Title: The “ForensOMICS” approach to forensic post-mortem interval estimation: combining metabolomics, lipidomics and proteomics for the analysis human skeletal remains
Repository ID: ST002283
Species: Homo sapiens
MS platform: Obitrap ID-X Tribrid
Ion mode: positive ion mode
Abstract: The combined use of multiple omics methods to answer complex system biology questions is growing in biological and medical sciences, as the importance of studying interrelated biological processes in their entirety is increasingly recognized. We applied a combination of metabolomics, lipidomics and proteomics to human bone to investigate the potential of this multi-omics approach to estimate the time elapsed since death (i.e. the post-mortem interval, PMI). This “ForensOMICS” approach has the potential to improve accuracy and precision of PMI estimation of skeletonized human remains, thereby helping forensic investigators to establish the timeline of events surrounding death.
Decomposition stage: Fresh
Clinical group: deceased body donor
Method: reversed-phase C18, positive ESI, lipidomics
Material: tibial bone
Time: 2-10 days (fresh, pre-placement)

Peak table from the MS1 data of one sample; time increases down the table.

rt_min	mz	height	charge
7.04	748.539	1.7e6	-
7.04	601.943	1.6e6	-
7.04	549.919	1.5e6	-
7.04	808.668	1.5e6	1
7.04	548.395	8.6e5	-
7.04	553.727	4.6e5	-
7.04	651.123	4.5e5	-
7.04	491.878	3.9e5	-
7.09	970.769	1.3e6	1
7.09	731.608	9.9e5	1
7.09	1004.777	6.5e5	1
7.09	1022.787	5.9e5	1
7.09	743.609	5.7e5	-
7.09	1009.812	4.7e5	-
7.09	1014.798	3.6e5	-
7.10	558.487	5.6e5	-
7.10	562.521	5.2e5	-
7.10	867.712	4.7e5	1
7.10	1024.803	4.6e5	1
7.10	585.446	4.1e5	-
7.10	773.621	4.1e5	-
7.10	747.604	3.9e5	-
7.11	942.741	1.9e6	1
7.11	606.511	1.8e6	1
7.11	703.577	1.2e6	-
7.11	822.647	9.9e5	-
7.11	612.470	9.0e5	-
7.11	780.637	7.5e5	-
7.11	840.693	4.4e5	-
7.11	584.503	4.2e5	-
7.11	706.598	3.6e5	-
7.12	982.791	1.4e6	1
7.12	954.762	1.1e6	1
7.12	958.736	1.1e6	1
7.12	953.750	9.0e5	-
7.12	768.594	9.0e5	1
7.12	512.505	7.5e5	-
7.12	939.769	7.4e5	-
7.12	784.631	5.1e5	1
7.13	883.707	4.4e5	-
7.14	932.720	4.8e5	1
7.15	978.762	2.3e6	1
7.15	818.281	2.2e6	1
7.15	611.466	2.0e6	-
7.15	952.746	1.7e6	-
7.15	994.756	9.8e5	-
7.15	672.579	6.2e5	1
7.15	846.312	4.8e5	1
7.15	677.535	3.9e5	-
7.15	1002.762	3.8e5	1
7.16	369.353	1.9e6	1
7.16	996.772	1.1e6	1
7.16	806.653	7.7e5	1
7.16	882.704	7.3e5	-
7.16	796.630	7.3e5	1
7.16	950.729	7.3e5	-
7.16	956.776	5.4e5	1
7.16	842.672	4.2e5	-
7.16	445.369	3.9e5	-
7.17	742.577	1.9e6	1
7.17	794.610	1.2e6	1
7.17	782.615	4.7e5	-
7.18	1012.802	1.1e6	1
7.18	633.508	8.6e5	1
7.18	798.646	7.9e5	-
7.18	866.709	7.1e5	-
7.18	998.787	6.8e5	-
7.18	995.760	5.3e5	-
7.18	523.377	4.3e5	-
7.19	980.777	2.1e6	1
7.19	1038.820	1.3e6	1
7.19	1124.827	9.9e5	-
7.19	976.747	9.6e5	1
7.19	968.738	6.7e5	-
7.19	832.635	6.5e5	1
7.19	1008.742	6.4e5	1
7.19	838.677	5.6e5	1
7.19	810.646	5.2e5	1
7.19	812.662	5.0e5	1
7.19	984.748	4.8e5	1
7.19	1010.822	4.3e5	-
7.19	864.694	4.3e5	1
7.19	808.631	3.7e5	-
7.20	628.553	1.4e6	1
7.20	1006.793	1.3e6	1
7.20	1040.832	9.6e5	1
7.20	1008.808	9.4e5	-
7.20	913.676	8.8e5	1
7.20	892.724	8.7e5	1
7.20	584.438	7.4e5	-
7.20	984.805	4.4e5	-
7.20	781.640	4.2e5	-
7.20	895.742	4.1e5	-
7.20	1018.759	3.8e5	-
7.21	1067.855	5.6e5	-
7.21	558.418	4.4e5	-
7.21	556.531	4.1e5	-
7.22	656.584	2.0e6	1
7.22	861.671	9.5e5	1
7.23	940.695	6.0e5	-
7.25	546.487	2.1e6	1
7.25	422.386	1.1e6	-
7.25	939.691	1.0e6	-
7.25	1066.851	1.0e6	-
7.25	583.412	4.2e5	-
7.25	509.701	4.1e5	-
7.25	835.687	3.8e5	-
7.25	852.656	3.6e5	-
7.26	466.412	9.4e5	-
7.26	378.360	9.3e5	-
7.26	548.729	7.5e5	-
7.26	466.376	3.9e5	-
7.27	557.916	9.6e5	-
7.27	510.438	8.3e5	1
7.28	682.600	2.9e6	1
7.28	632.527	2.9e6	1
7.28	654.569	1.4e6	1
7.28	834.684	8.6e5	-
7.28	834.221	8.3e5	1
7.28	578.415	4.4e5	-
7.28	700.559	4.2e5	-
7.28	1025.843	4.1e5	-
7.28	814.678	3.9e5	-
7.28	622.442	3.8e5	-
7.28	837.092	3.6e5	-
7.28	534.389	3.6e5	-
7.29	719.608	1.7e6	1
7.29	660.558	9.9e5	1
7.31	744.590	1.4e6	1
7.31	483.880	4.8e5	-
7.31	836.220	4.1e5	-
7.32	536.505	6.9e5	1
7.33	554.515	4.5e5	1
7.33	651.458	4.2e5	-
7.34	528.408	4.7e5	-
7.34	736.577	2.1e6	1
7.34	826.677	1.1e6	-
7.34	583.077	5.5e5	-
7.34	799.650	5.3e5	-
7.34	771.612	4.7e5	-
7.34	554.394	3.8e5	-
7.34	624.959	3.8e5	-
7.34	646.972	3.7e5	-
7.35	654.532	5.8e5	-
7.35	480.391	3.7e5	-
7.35	824.699	3.7e5	1
7.37	770.608	9.5e5	-
7.37	612.521	8.6e5	1
7.37	1024.838	6.5e5	-
7.37	827.680	5.5e5	-
7.38	522.599	8.8e5	1
7.39	790.558	5.6e5	-
7.39	822.576	4.5e5	-
7.39	981.684	4.0e5	-
7.40	965.708	1.8e6	1
7.42	967.721	1.3e6	1
7.43	753.590	2.9e6	1
7.43	782.569	8.4e5	1
7.43	1023.827	5.4e5	-
7.43	774.255	5.0e5	1
7.44	919.744	1.2e6	-
7.44	821.573	8.1e5	-
7.44	923.695	6.2e5	-
7.44	1027.779	4.7e5	-
7.45	810.602	1.5e6	1
7.45	854.706	4.3e5	-
7.48	1050.855	8.9e5	1
7.50	924.701	4.1e5	-
7.50	794.651	5.5e5	-
7.50	877.666	4.2e5	-
7.50	583.412	3.7e5	-
7.55	918.740	2.3e6	-
7.55	638.473	1.6e6	-
7.55	850.678	1.4e6	1
7.55	951.726	9.3e5	-
7.55	950.718	9.1e5	-
7.55	1022.824	6.9e5	-
7.55	930.775	6.6e5	-
7.55	890.708	6.3e5	-
7.55	778.549	6.1e5	-
7.55	840.656	5.2e5	-
7.55	469.363	4.6e5	-
7.55	1034.861	4.1e5	-
7.55	708.578	3.7e5	-
7.58	563.468	7.3e5	-
7.59	608.526	1.2e6	1
7.60	916.725	9.3e5	-
7.61	788.610	1.5e6	1
7.61	592.421	7.0e5	-
7.61	968.809	4.9e5	-
7.61	822.684	4.5e5	-
7.61	812.623	4.4e5	-
7.61	524.710	4.3e5	-
7.61	902.746	3.9e5	1
7.61	1048.834	3.8e5	-
7.63	921.686	4.9e5	-
7.65	1072.309	1.9e6	1
7.65	1100.340	8.7e5	1
7.68	866.673	5.2e5	-
7.69	587.466	6.9e5	1
7.70	933.718	6.5e5	-
7.70	547.474	5.9e5	-
7.70	875.714	5.3e5	1
7.70	718.538	4.4e5	-
7.70	500.381	3.7e5	-
7.71	626.621	2.1e6	1
7.71	581.563	2.1e6	1
7.71	957.795	8.8e5	-
7.71	745.624	6.6e5	-
7.71	947.697	5.0e5	-
7.71	926.745	4.1e5	-
7.71	438.344	4.0e5	-
7.71	820.668	3.6e5	-
7.72	554.061	4.6e5	-
7.73	582.511	2.1e6	1
7.73	806.615	4.4e5	-
7.73	576.413	4.4e5	-
7.74	945.760	3.0e6	-
7.74	583.578	2.3e6	-
7.74	971.774	1.9e6	-
7.74	939.770	1.6e6	1
7.74	949.715	1.5e6	-
7.74	904.694	1.2e6	-
7.74	993.816	1.1e6	-
7.74	911.739	1.1e6	-
7.74	826.678	1.1e6	-
7.74	658.542	1.1e6	1
7.74	976.816	1.1e6	-
7.74	799.559	1.0e6	-
7.74	928.761	9.2e5	1
7.74	638.610	8.6e5	1
7.74	502.500	8.1e5	-
7.74	1168.852	8.1e5	-
7.74	754.620	8.0e5	-
7.74	876.662	7.5e5	-
7.74	684.562	7.0e5	-
7.74	1042.849	6.6e5	1
7.74	1068.867	5.8e5	1
7.74	854.672	5.7e5	1
7.74	917.728	5.5e5	-
7.74	1124.978	5.3e5	1
7.74	1014.805	5.0e5	1
7.74	946.155	4.8e5	-
7.74	1041.837	4.4e5	-
7.74	915.694	4.4e5	-
7.74	611.610	4.2e5	-
7.74	1009.813	4.1e5	1
7.74	627.438	4.0e5	-
7.74	995.832	3.7e5	-
7.74	884.719	3.6e5	-
7.74	1121.091	9.0e5	1
7.74	1184.848	4.8e5	-
7.74	900.731	4.2e5	-
7.74	497.426	4.1e5	-
7.74	1038.782	3.6e5	-
7.75	622.473	4.0e5	-
7.76	942.741	2.4e6	1
7.76	910.735	1.7e6	-
7.76	573.489	1.2e6	1
7.76	822.647	1.1e6	1
7.76	902.129	7.0e5	-
7.76	1052.768	6.8e5	-
7.76	726.589	6.0e5	1
7.76	791.595	6.0e5	-
7.76	920.689	5.6e5	-
7.76	866.100	5.3e5	-
7.76	830.637	5.0e5	1
7.76	846.682	4.3e5	-
7.76	880.616	4.0e5	-
7.76	815.079	3.9e5	-
7.76	858.667	3.8e5	-
7.76	908.718	3.7e5	-
7.77	970.772	2.6e6	-
7.77	566.479	2.0e6	1
7.77	782.652	1.0e6	-
7.77	822.074	9.1e5	-
7.77	584.582	8.5e5	-
7.77	668.621	8.2e5	1
7.77	796.630	8.2e5	1
7.77	923.776	7.3e5	-
7.77	1150.994	7.0e5	1
7.77	868.725	6.1e5	-
7.77	811.687	6.0e5	-
7.77	716.517	5.5e5	-
7.77	549.453	5.2e5	-
7.77	1040.833	5.2e5	-
7.77	912.747	4.6e5	-
7.80	613.482	1.5e6	-
7.82	948.786	2.7e6	1
7.82	644.496	2.6e6	1
7.82	992.811	2.4e6	-
7.82	645.969	2.1e6	-
7.82	992.746	1.8e6	-
7.82	496.423	1.6e6	-
7.82	956.791	1.6e6	-
7.82	540.449	1.6e6	-
7.82	922.770	1.5e6	-
7.82	829.681	1.4e6	1
7.82	814.579	1.4e6	-
7.82	718.576	1.3e6	1
7.82	810.683	1.1e6	-
7.82	601.473	1.1e6	-
7.82	880.116	1.0e6	-
7.82	734.523	9.8e5	-
7.82	1037.777	9.6e5	-
7.82	637.561	9.4e5	-
7.82	621.772	9.1e5	-
7.82	832.637	8.9e5	-
7.82	964.717	8.2e5	-
7.82	1096.795	7.9e5	-
7.82	844.086	7.8e5	-
7.82	994.824	7.4e5	-
7.82	607.431	7.3e5	-
7.82	554.464	7.1e5	-
7.82	716.554	7.0e5	-
7.82	689.526	7.0e5	-
7.82	837.703	6.9e5	-
7.82	812.662	6.9e5	1
7.82	896.755	6.7e5	-
7.82	808.630	6.5e5	-
7.82	1052.871	6.4e5	-
7.82	1026.853	5.8e5	1
7.82	888.113	5.7e5	-
7.82	880.688	5.5e5	1
7.82	837.664	5.5e5	-
7.82	638.975	5.4e5	-
7.82	907.704	5.2e5	-
7.82	977.822	5.0e5	-
7.82	996.778	4.9e5	-
7.82	891.711	4.7e5	-
7.82	591.500	4.6e5	-
7.82	958.798	4.3e5	-
7.82	760.612	4.0e5	-
7.82	839.681	3.9e5	-
7.82	998.819	3.9e5	-
7.82	704.545	3.8e5	-
7.82	713.012	3.7e5	-
7.83	780.636	1.2e6	1
7.83	954.773	1.0e6	1
7.83	752.605	1.0e6	1
7.83	803.666	7.1e5	-
7.83	834.649	6.2e5	1
7.83	866.709	3.7e5	1
7.84	564.537	2.2e6	1
7.84	546.526	1.2e6	1
7.84	925.712	6.1e5	-
7.85	836.700	9.9e5	-
7.85	926.746	5.1e5	1
7.85	1053.875	3.8e5	-
7.86	892.300	1.6e6	1
7.86	808.668	8.6e5	-
7.86	838.677	7.2e5	-
7.86	920.331	5.4e5	1
7.86	804.670	5.0e5	-
7.86	806.653	4.5e5	-
7.86	827.681	4.4e5	-
7.86	1016.815	3.9e5	-
7.87	744.590	7.6e5	-
7.87	518.459	5.6e5	-
7.87	519.044	5.0e5	-
7.88	941.708	2.3e6	1
7.89	745.624	2.1e6	1
7.89	539.386	4.3e5	-
7.89	940.725	3.7e5	-
7.89	822.576	3.7e5	-
7.90	731.493	1.2e6	-
7.91	600.508	5.4e5	-
7.92	706.497	1.6e6	-
7.93	617.515	1.3e6	-
7.93	599.505	1.3e6	-
7.93	607.393	8.9e5	-
7.93	753.426	4.7e5	-
7.93	648.429	4.6e5	-
7.93	658.667	4.3e5	-
7.93	668.296	4.1e5	-
7.94	720.592	1.8e6	1
7.94	797.655	1.7e6	-
7.95	639.498	1.2e6	1
7.96	722.529	2.0e6	1
7.96	707.495	1.9e6	-
7.96	751.556	1.2e6	1
7.96	750.523	8.8e5	-
7.96	608.397	5.6e5	-
7.96	779.586	5.6e5	-
7.96	592.756	5.4e5	-
7.96	568.402	5.0e5	-
7.96	680.538	4.8e5	-
7.97	773.540	2.8e6	1
7.97	584.475	1.1e6	-
7.97	798.652	1.1e6	-
7.97	721.509	7.4e5	-
7.97	618.519	5.9e5	-
7.97	709.444	5.4e5	-
7.97	848.662	5.3e5	-
7.97	747.408	5.1e5	1
7.97	777.578	4.1e5	-
7.98	747.611	1.1e6	-
7.98	923.640	3.9e5	-
7.99	701.411	5.8e5	1
8.00	594.447	7.8e5	-
